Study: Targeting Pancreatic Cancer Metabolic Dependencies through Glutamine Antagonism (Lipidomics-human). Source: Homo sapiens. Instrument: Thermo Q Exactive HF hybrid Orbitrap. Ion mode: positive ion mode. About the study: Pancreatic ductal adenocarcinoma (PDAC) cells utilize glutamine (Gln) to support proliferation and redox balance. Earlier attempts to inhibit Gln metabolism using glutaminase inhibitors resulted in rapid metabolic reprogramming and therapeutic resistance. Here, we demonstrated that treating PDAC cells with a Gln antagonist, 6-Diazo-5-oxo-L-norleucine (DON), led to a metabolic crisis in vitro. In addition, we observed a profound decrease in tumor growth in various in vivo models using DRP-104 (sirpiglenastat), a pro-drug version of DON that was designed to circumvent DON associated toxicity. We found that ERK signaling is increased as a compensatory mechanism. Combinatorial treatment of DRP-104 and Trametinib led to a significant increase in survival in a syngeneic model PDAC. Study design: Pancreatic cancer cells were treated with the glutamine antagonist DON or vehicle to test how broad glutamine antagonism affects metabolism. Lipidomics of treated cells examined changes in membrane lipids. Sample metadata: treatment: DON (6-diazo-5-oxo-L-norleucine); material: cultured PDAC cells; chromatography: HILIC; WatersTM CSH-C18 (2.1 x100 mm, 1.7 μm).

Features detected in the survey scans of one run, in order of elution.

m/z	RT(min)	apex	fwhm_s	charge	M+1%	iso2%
144.9514	4.13	2.9e4	25	-	-	-
77.7419	4.13	2.6e4	19	-	-	-
251.1022	4.16	7.5e4	53	-	-	-
144.0657	4.16	5.6e4	73	-	-	-
134.0813	4.16	5.2e4	21	-	-	-
121.5118	4.16	3.3e4	25	-	-	-
77.7645	4.16	2.9e4	18	-	-	-
139.1230	4.16	2.9e4	62	-	-	-
131.0551	4.18	4.9e4	7	-	-	-
131.1092	4.18	4.6e4	11	-	-	-
212.0406	4.18	4.0e4	29	-	-	-
145.0144	4.18	2.7e4	12	-	-	-
312.3617	4.20	4.3e4	71	-	-	-
88.0914	4.20	4.2e4	11	-	-	-
306.2896	4.20	2.8e4	37	-	-	-
172.1081	4.20	2.4e4	16	-	-	-
114.0553	4.23	8.5e4	19	-	-	-
304.2992	4.23	3.7e4	37	-	-	-
73.0768	4.25	4.2e4	66	-	-	-
89.0866	4.25	3.3e4	19	-	-	-
77.7421	4.25	2.8e4	31	-	-	-
87.1004	4.27	4.8e4	95	-	-	-
132.1020	4.27	4.3e4	50	-	-	-
142.0976	4.27	3.3e4	30	-	-	-
152.0706	4.27	2.7e4	27	-	-	-
132.0786	4.27	2.3e4	20	-	-	-
195.0844	4.27	2.3e4	41	-	-	-
70.0659	4.29	4.1e4	23	-	-	-
77.7646	4.29	3.0e4	19	-	-	-
146.0601	4.29	2.4e4	23	-	-	-
77.7421	4.34	2.8e4	15	-	-	-
121.5121	4.36	3.6e4	17	-	-	-
185.0920	4.38	3.2e4	32	-	-	-
121.4896	4.38	2.5e4	31	-	-	-
121.4677	4.40	3.7e4	26	-	-	-
80.0502	4.43	5.6e4	22	-	-	-
143.0816	4.43	4.7e4	32	-	-	-
124.0524	4.43	4.4e4	15	-	-	-
91.0297	4.45	8.3e4	505	-	-	-
119.0606	4.45	2.3e4	17	-	-	-
